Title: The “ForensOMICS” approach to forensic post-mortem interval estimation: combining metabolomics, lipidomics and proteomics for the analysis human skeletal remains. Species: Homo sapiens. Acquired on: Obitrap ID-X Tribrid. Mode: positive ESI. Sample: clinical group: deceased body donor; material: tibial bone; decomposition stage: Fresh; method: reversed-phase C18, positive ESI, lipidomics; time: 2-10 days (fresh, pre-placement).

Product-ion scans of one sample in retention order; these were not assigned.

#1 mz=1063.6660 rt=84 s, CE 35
m/z        I
=====================
113.060    42
121.842    42
133.086    52
218.274    63
226.907    69
267.038    63
287.733    57
389.411    73
923.071    100
1038.179   74

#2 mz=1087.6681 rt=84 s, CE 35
m/z        I
=====================
210.229    79
215.081    78
289.983    83
485.205    90
656.550    100

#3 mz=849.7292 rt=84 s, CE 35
m/z        I
=====================
89.060     88
133.086    100
289.273    52
357.379    53
381.772    51
519.137    53

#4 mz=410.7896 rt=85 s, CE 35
m/z        I
=====================
66.993     87
106.931    88
140.078    85
169.025    90
224.013    92
243.881    100
260.268    96
292.691    92
302.274    86
335.238    99

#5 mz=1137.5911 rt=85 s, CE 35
m/z        I
=====================
161.980    68
163.135    64
197.842    76
219.844    77
230.886    76
297.930    98
375.294    89
375.321    83
835.493    100
989.013    91

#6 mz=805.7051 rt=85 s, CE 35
m/z        I
=====================
89.060     100
109.099    32
115.959    33
118.880    45
121.164    33
133.086    96
144.068    37
169.895    41
230.270    49
761.242    52

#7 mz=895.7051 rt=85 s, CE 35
m/z        I
=====================
112.119    49
118.873    64
133.086    92
137.019    66
188.793    74
299.045    84
314.694    84
359.778    84
600.398    94
610.851    100

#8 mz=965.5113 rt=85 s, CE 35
m/z        I
=====================
104.074    61
133.018    65
162.976    97
191.164    82
199.081    84
225.923    98
324.952    91
340.985    77
882.014    100
934.091    87

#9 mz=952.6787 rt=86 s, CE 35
m/z        I
=====================
133.086    100
249.923    75
321.722    79
357.990    81
487.519    79
538.024    78
656.707    86
776.663    85
862.259    92
888.445    98

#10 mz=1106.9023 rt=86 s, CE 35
m/z        I
=====================
152.016    77
233.783    83
242.910    77
258.795    74
270.300    100
276.079    90
313.989    77
358.044    88
377.997    98
942.113    90

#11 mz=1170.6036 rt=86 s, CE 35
m/z        I
=====================
171.008    64
503.114    75
537.582    100
597.630    78
616.379    93
639.304    76
859.683    73
974.893    75

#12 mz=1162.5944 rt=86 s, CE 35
m/z        I
=====================
145.026    39
190.245    48
259.988    58
703.997    60
1162.610   100
